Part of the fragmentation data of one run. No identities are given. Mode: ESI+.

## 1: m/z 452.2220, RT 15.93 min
309.0941=503,310.1040=108,337.1210=999,338.1680=249,407.1161=81,423.2120=97,424.2070=235,433.3130=184,434.2270=257,435.2231=141

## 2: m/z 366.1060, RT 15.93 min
237.0480=999,238.0460=144,251.1041=70,253.0970=77,255.0761=153,319.1521=122,320.1710=73,337.2381=99,338.1091=253,347.1550=83

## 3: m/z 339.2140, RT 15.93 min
226.1040=221,237.0751=988,238.1001=384,240.1321=487,254.0851=635,255.0391=999,256.1071=295,268.1771=985,320.1530=248,321.1150=330

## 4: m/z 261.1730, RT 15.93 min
163.1550=20,164.1751=54,165.1621=163,205.1330=66,233.2140=999,234.1340=114

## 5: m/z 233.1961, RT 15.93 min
120.1011=45,163.1140=139,164.1031=322,165.1061=999,166.0921=99,177.1961=52,178.1460=86,204.1920=21,205.1581=66

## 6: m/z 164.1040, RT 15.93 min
108.0731=130,118.1460=68,120.1000=90,123.0801=118,135.1481=159,137.1501=999,145.0990=69,147.0800=346,149.0140=437,149.9971=77

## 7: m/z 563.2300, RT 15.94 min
497.0941=307,515.1680=417,516.1821=234,527.1981=279,534.2090=389,535.1490=344,536.2120=269,544.2051=583,545.1931=999,546.1550=519

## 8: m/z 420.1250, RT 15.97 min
247.1111=32,263.0951=22,291.0701=999,292.0821=220,309.0531=35,374.1090=223,375.0460=54,402.0630=59

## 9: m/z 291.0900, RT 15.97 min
247.1011=252,248.0291=41,263.0911=999,264.0051=88,281.0830=245

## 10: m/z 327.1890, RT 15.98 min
214.1061=276,242.0611=999,243.0091=185,259.0701=333,260.0431=210,271.1221=89,281.1041=114,299.2500=402,300.2751=99,309.1801=257

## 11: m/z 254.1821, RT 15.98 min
156.1120=51,168.0431=97,170.1341=60,184.0711=278,194.0941=102,198.1161=999,199.0730=132,212.1391=76,226.1591=136,236.0991=168

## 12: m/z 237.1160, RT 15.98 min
181.2120=39,209.1221=999,210.0771=114,227.1171=254,228.0861=44

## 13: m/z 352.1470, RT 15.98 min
237.0811=999,238.0021=200,255.1071=103,307.1871=120,323.1711=240,324.1141=340,325.1311=190,333.1790=134,334.0951=68,335.1181=106

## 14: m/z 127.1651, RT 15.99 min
70.0271=124,82.0351=445,98.1041=67,99.0801=999,100.0561=22,110.0070=23

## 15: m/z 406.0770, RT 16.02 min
247.1441=198,248.1741=27,291.0970=999,292.0940=183,309.1240=26,359.1031=56,360.0961=41,377.2041=60,378.1270=67,388.1811=45

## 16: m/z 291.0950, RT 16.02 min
247.0531=105,248.0380=26,263.1100=999,264.0301=89,281.1141=230

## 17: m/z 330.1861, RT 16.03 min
172.0861=301,186.1211=42,228.1511=90,240.1341=42,262.1070=67,270.1731=72,274.1250=999,275.0710=180,288.1331=58,302.1471=55

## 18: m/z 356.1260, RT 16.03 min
198.0851=539,199.0551=793,227.0911=116,243.0621=125,244.1311=154,310.1530=276,311.1721=184,312.1190=306,313.0960=999,314.0710=195

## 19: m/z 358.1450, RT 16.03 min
198.0420=306,199.1470=372,200.1721=398,240.0221=466,311.1050=640,312.1631=702,313.1381=508,314.1130=862,329.1431=250,330.1140=999

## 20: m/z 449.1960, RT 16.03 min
143.1351=37,171.1041=216,279.1111=921,280.0540=107,290.1960=53,318.1391=999,319.0900=149,336.1871=178,403.2540=150,431.2211=210

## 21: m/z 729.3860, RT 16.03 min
488.2761=37,514.2550=40,598.2480=40,601.2911=69,616.2451=72,684.3391=38,701.3441=287,702.3420=100,711.3260=999,712.3541=334

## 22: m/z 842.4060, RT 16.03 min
564.2081=658,565.2811=219,601.2731=94,711.4301=135,729.3691=133,814.3901=322,815.4200=146,823.3730=171,824.4041=999,825.4141=550

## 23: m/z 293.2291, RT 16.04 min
120.0741=54,148.1501=619,149.1260=23,176.1020=117,191.1681=29,212.1291=72,237.1541=999,247.2120=301,248.1661=33,275.1640=22

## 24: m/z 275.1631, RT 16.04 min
134.0500=56,148.1711=434,176.0681=999,176.9631=137,191.1131=84,204.1171=549,205.0740=80,206.0501=51,218.1091=41,247.2011=241

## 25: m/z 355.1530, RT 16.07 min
198.1151=999,199.0891=105,226.0671=103,243.0711=168,268.1261=83,299.0911=75,309.1660=218,311.2350=86,312.0820=886,313.0481=163

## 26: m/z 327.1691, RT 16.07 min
214.0861=240,214.9881=39,232.1021=53,241.2181=31,242.0260=999,243.0270=158,260.0500=193,261.0331=33,271.1131=42,309.1360=105

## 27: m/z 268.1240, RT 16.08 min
167.1471=204,168.0721=507,169.0351=375,180.1201=274,184.1411=115,208.0891=41,222.1121=999,223.0761=155,240.1871=448,241.1700=76

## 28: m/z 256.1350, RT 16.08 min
155.0891=165,156.1461=98,157.0390=44,168.2031=112,210.1931=999,211.1501=127,214.1261=29,228.1301=201

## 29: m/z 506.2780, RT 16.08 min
171.0691=44,261.1611=77,318.1320=447,319.0871=84,336.1831=102,403.2451=523,404.2001=129,431.2161=999,432.2231=220,488.1940=44

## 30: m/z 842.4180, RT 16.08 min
711.3771=82,714.3591=104,729.3381=135,730.2891=87,771.3240=92,797.4070=99,814.4241=359,815.3511=127,824.3890=999,825.3610=257

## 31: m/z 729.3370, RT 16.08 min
514.2891=53,559.1310=58,601.2770=59,615.2230=109,616.3260=114,684.3641=74,701.3011=340,702.2690=103,711.3381=999,712.3091=331

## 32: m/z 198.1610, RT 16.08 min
143.0791=177,144.0350=35,146.0641=29,156.0581=97,169.1311=125,170.0841=999,171.0881=885,172.0971=127,180.0580=25

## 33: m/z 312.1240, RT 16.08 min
197.0561=276,198.0371=108,225.0891=59,226.0271=27,243.0760=999,244.0700=240,266.0341=49,268.0840=266,269.0960=80,294.1051=37

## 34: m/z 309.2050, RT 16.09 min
198.1091=191,216.0741=69,226.0511=288,266.0831=273,267.0961=147,281.1941=247,282.1300=105,291.1470=999,292.0991=535,293.0240=72

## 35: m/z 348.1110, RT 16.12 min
247.1261=999,248.0540=193,261.1311=174,273.0710=84,274.0670=67,275.1041=71,276.0990=68,287.1140=208,302.1190=146,304.1271=118

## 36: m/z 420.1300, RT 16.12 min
291.0911=999,292.0701=224,374.1650=222,375.1320=112,391.2131=56,392.1530=83,393.1490=40,401.1671=47,402.1291=89,403.1851=69

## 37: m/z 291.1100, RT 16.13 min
247.0651=235,248.0460=42,263.1010=999,264.0701=97,281.0930=195,282.1181=44

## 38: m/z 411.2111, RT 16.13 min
130.0831=360,182.1401=344,264.1340=709,323.1360=999,363.0580=181,364.2780=159,375.1711=574,383.1281=210,392.2111=178,393.1991=876

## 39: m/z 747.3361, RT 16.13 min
617.2101=169,634.2831=376,650.3571=332,702.3810=261,718.2640=163,719.3691=999,720.3051=433,728.1761=515,729.3271=776,730.2810=475

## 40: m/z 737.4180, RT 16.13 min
437.2501=309,454.2041=142,467.1981=999,468.2310=302,482.2020=238,550.2570=916,652.1960=301,663.2681=393,720.3680=289,721.3410=112

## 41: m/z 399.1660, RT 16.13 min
171.0721=479,229.0701=179,256.2671=160,268.0101=69,284.1541=999,286.0821=603,327.1660=103,353.0840=66,371.2021=375,381.1021=66

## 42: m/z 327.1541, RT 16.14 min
214.1030=225,228.1341=999,229.1281=117,232.0751=54,242.0311=429,243.0981=51,259.0821=110,260.0961=132,299.1581=210,309.1471=145

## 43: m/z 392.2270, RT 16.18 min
247.1061=45,263.1111=774,264.1030=164,281.1120=74,291.1271=999,292.0760=210,309.0991=84,330.1270=126,346.0861=68,348.1490=92

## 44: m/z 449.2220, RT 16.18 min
171.0761=229,279.1931=949,280.1411=198,290.1880=52,318.1320=999,319.0270=183,336.1750=222,403.3000=102,404.0920=49,431.1920=172

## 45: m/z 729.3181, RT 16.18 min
559.2881=55,601.2661=50,616.1981=64,654.4380=47,658.2870=46,685.2161=69,701.4041=247,702.3730=55,711.3420=999,712.3320=181

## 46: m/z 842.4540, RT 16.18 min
564.3150=425,565.3751=237,728.5110=293,729.2991=249,795.3851=211,805.2001=165,814.3470=334,823.2051=713,824.3641=999,825.3441=552

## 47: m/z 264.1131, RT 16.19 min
167.0221=315,185.1171=75,194.9931=999,196.0181=121,206.1761=43,207.1330=133,208.1121=47,213.1521=186,222.2371=39,236.0271=92

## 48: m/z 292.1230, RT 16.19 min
249.0951=21,263.0320=78,264.0591=999,265.0391=108,274.1251=21,282.1320=211,283.2141=39

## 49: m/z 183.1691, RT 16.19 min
69.9990=47,86.0541=28,127.1241=139,138.1251=883,139.1771=64,155.1671=999,156.1391=112

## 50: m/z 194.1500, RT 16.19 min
69.9651=102,138.0561=74,152.0831=82,165.0841=130,166.1571=355,167.0021=999,175.1541=152,176.0061=74,177.1510=53,185.0301=230

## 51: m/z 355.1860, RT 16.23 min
198.0871=999,199.1141=136,226.0221=72,241.0371=84,243.0441=76,309.1570=186,310.0890=88,311.1271=69,312.0871=168,326.1250=142

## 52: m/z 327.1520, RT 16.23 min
214.0221=124,232.0621=50,241.0961=110,242.0211=838,243.0140=120,259.0951=999,260.0561=244,261.1331=43,309.1230=323,310.1180=61

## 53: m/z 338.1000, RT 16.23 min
209.1010=352,210.0641=65,227.1301=72,237.0921=999,238.0791=165,255.0850=118,292.1200=237,293.1691=37,309.1530=86,310.1201=86

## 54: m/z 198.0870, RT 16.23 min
143.0581=179,144.0310=27,146.0771=24,156.0801=93,169.1051=77,170.0821=999,171.0621=938,172.0771=92,180.0511=38

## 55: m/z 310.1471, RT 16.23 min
198.1001=912,226.0841=602,237.1031=999,241.0481=352,266.0351=207,280.1160=337,281.1021=490,282.1400=261,291.1470=416,292.1110=587

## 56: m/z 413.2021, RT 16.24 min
236.1171=129,244.1841=133,299.1730=348,367.2111=148,370.0951=999,384.2500=460,385.2361=878,386.1620=139,395.1781=398,396.2411=110

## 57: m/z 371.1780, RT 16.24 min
212.1531=371,240.1151=999,241.0741=183,254.1381=172,282.1900=232,325.2121=453,343.1120=223,344.1681=88,352.1391=57,353.1410=89

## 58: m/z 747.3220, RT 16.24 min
634.2681=259,650.3231=293,701.3130=221,702.2241=232,718.4031=242,719.3381=999,720.4200=215,728.2111=722,729.2870=579,730.3201=226

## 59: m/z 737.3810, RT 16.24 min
437.2691=373,467.1400=922,468.1940=336,550.2401=999,652.3030=408,663.2541=506,664.2441=298,719.2531=327,720.3710=470,721.4041=275

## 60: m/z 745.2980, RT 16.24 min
532.0420=284,599.0051=401,603.2330=294,630.1190=306,631.2920=271,632.1600=324,699.2101=516,718.2621=839,727.3361=871,728.3831=999

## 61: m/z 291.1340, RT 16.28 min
263.0670=999,264.0221=113,281.0891=230,282.0800=25

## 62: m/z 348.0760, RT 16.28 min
247.1021=999,248.0851=139,261.1830=140,273.0551=67,274.2841=76,276.1161=93,287.0870=199,302.1460=158,304.1020=102,320.0691=73

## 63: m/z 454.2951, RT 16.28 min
313.2010=21,341.1911=288,342.0641=47,409.1970=74,426.3450=999,427.2780=180,436.2461=72

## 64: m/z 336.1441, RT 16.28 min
120.1341=60,143.0181=345,166.1831=125,171.0251=999,189.1001=105,223.0121=238,318.1230=182

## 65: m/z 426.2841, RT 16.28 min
188.1591=133,211.1151=103,239.1900=280,313.1490=160,341.2641=296,352.2940=862,381.3521=133,408.4181=189,409.2661=999,410.1601=139

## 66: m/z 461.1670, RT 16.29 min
261.0651=46,293.0571=48,373.1591=43,402.1860=120,415.1730=999,416.1760=353,419.1431=102,433.1880=276,434.1991=61,443.1611=61

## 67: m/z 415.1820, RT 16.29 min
233.0391=438,233.9651=166,247.1520=372,261.0410=841,275.1291=612,290.0461=528,356.2261=999,357.0891=426,373.1681=757,397.0911=186

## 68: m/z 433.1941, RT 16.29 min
273.1110=89,287.0851=74,291.0031=999,319.3141=75,321.1600=73,350.1370=97,387.2231=73,414.1790=103,415.1311=413,416.0961=181

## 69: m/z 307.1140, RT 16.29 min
252.0790=273,253.0551=54,261.1011=25,278.2841=30,279.0790=999,280.0530=191,289.1040=34

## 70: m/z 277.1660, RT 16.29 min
193.0371=436,206.1571=167,210.1631=152,221.0980=206,232.1760=203,249.0921=999,250.0081=332,259.1460=412,260.1001=409,261.1591=159

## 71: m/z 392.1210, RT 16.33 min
263.1230=701,264.1190=139,281.1381=74,291.1130=999,292.0650=195,309.1090=92,330.1731=110,346.1140=78,348.1011=87,374.1411=55

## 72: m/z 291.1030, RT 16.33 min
263.0910=999,264.0240=120,281.0771=240,282.0121=32

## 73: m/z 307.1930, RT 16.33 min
194.1661=804,208.1550=391,251.1180=282,259.1960=587,262.1880=999,263.1660=216,277.1811=234,279.1481=477,280.0760=304,289.1731=532

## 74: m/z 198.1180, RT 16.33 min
143.1201=208,156.0621=101,169.0971=70,170.0501=999,171.0661=703,180.0320=47,181.0721=22

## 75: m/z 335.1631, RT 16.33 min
190.1741=145,289.1161=287,290.0970=225,293.2041=80,306.1711=140,307.1731=999,308.1041=94,316.1721=127,317.2610=284,318.1620=99

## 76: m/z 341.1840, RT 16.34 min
194.1071=55,228.1251=999,257.1500=95,273.1801=167,295.1960=51,296.1651=106,312.1601=134,313.1831=320,323.1570=70,324.1481=62

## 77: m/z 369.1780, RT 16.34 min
322.2291=207,323.2521=310,324.0421=182,325.2010=195,340.2031=295,341.1920=999,342.1880=242,350.1620=505,351.1600=625,352.3031=255

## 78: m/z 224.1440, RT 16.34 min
167.0671=182,185.1040=30,195.0761=999,196.0370=59,213.0941=148

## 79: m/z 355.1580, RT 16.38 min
198.0601=999,199.0451=129,226.0341=61,241.0551=74,243.1091=66,309.1681=244,310.1331=93,312.1501=200,326.1280=171,327.1230=104

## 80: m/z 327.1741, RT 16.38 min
214.0801=192,241.0991=132,242.0980=712,242.9331=179,259.0621=999,260.0651=358,298.1821=88,308.2241=81,309.2070=513,310.0880=136

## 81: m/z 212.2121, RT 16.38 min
124.0991=100,144.0541=159,152.1051=512,155.1341=94,156.0690=160,170.1441=118,183.1161=125,184.1940=999,185.0190=114,194.0971=108

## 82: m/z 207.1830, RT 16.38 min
86.0391=196,94.0781=538,136.1411=999,137.1440=54,139.1321=320,151.0511=297,162.0921=275,165.2101=60,179.1120=349,181.1560=103

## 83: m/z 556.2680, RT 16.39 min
227.1361=239,296.1571=194,443.2111=212,459.1601=187,527.3320=202,528.1660=697,529.1860=307,537.1381=431,538.1981=999,539.1591=621

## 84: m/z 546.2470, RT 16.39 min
267.1770=505,295.1471=258,432.1170=361,443.1461=451,461.1951=558,501.2301=305,511.2631=407,528.2671=506,529.2311=999,530.2941=279

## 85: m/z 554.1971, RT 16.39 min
412.2591=174,423.2411=188,506.1151=203,507.2991=261,508.2220=210,510.1341=286,526.1581=385,527.2401=225,536.2441=999,537.1730=527

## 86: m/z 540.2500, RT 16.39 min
398.1750=999,427.2361=369,443.2840=195,494.2780=175,495.2361=226,511.1370=202,512.2411=832,513.1750=205,521.2610=316,522.2000=408

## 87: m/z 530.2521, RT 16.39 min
285.1681=235,295.3091=309,366.1740=268,411.2180=210,416.0361=304,417.1591=354,445.1771=949,485.3281=380,513.2170=999,514.2180=233

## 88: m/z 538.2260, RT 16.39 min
491.2740=317,492.1880=502,493.1530=418,494.1570=339,509.2401=770,510.2300=725,511.1920=515,519.1810=680,520.2181=999,521.1880=816

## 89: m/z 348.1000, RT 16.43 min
233.0891=503,247.1001=999,247.9891=173,261.0620=612,262.0611=145,287.0601=272,302.1271=150,304.0070=154,320.0951=249,330.1610=137

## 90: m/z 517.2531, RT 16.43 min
193.2211=212,267.0851=542,269.0871=166,343.0640=178,385.2241=166,443.1671=278,489.1880=281,498.2780=181,499.2010=999,500.1951=374

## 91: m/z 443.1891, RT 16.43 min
175.0681=153,193.1531=999,225.0730=140,269.0781=273,309.1201=215,327.1790=203,367.1221=264,385.1301=195,386.0220=88,425.2310=310

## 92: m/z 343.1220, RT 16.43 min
106.0640=170,132.0871=274,225.1020=999,225.8901=80,269.1211=979,270.0321=192,295.2490=89,297.1380=78,324.1880=164,325.1591=875

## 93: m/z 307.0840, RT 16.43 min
247.0831=24,250.0561=32,252.0641=262,253.0691=37,261.0461=37,278.2061=31,279.0780=999,280.0860=190,289.1100=63

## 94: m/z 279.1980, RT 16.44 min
138.0871=300,166.1321=511,183.1021=846,211.1231=271,223.1360=157,224.0291=177,237.1171=254,251.0870=760,252.0781=999,261.1411=483

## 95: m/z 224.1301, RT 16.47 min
153.0851=286,167.0681=912,168.0100=150,185.1421=83,195.1161=999,196.1631=99,205.0521=95,206.0360=120,207.0191=35,213.1211=115

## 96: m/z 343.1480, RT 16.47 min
230.0430=244,257.0851=55,258.0661=999,258.9921=130,275.0901=352,276.0821=219,283.2230=127,287.0391=71,297.1611=42,325.1631=221

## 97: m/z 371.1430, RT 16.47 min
214.1191=999,215.0921=136,242.0811=162,258.0721=137,315.1121=116,325.1460=229,326.1230=120,328.0601=177,343.1771=186,353.1380=106

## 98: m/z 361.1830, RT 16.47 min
270.1041=88,282.1081=144,283.2170=103,291.1320=353,292.0571=200,300.2161=117,315.2421=98,333.2301=999,334.1641=116,343.1801=200

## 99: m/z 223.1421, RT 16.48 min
155.0411=31,167.0451=999,168.0510=119,185.0351=155,195.0970=609,196.0561=75,205.0831=66,206.0301=131,206.9311=31,213.0851=86

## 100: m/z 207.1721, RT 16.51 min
94.1131=534,136.1531=999,138.9881=379,151.0801=790,162.1860=324,165.0141=503,179.0440=976,181.1480=124,188.9960=132,190.0401=194

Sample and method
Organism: Trichophyton erinacei
Instrument: Orbitrap Fusion
Material: culture broth extract
Medium: Sabouraud dextrose broth
Extract: HP-20 resin, acetone eluate
Strain: IMI 101051
Study: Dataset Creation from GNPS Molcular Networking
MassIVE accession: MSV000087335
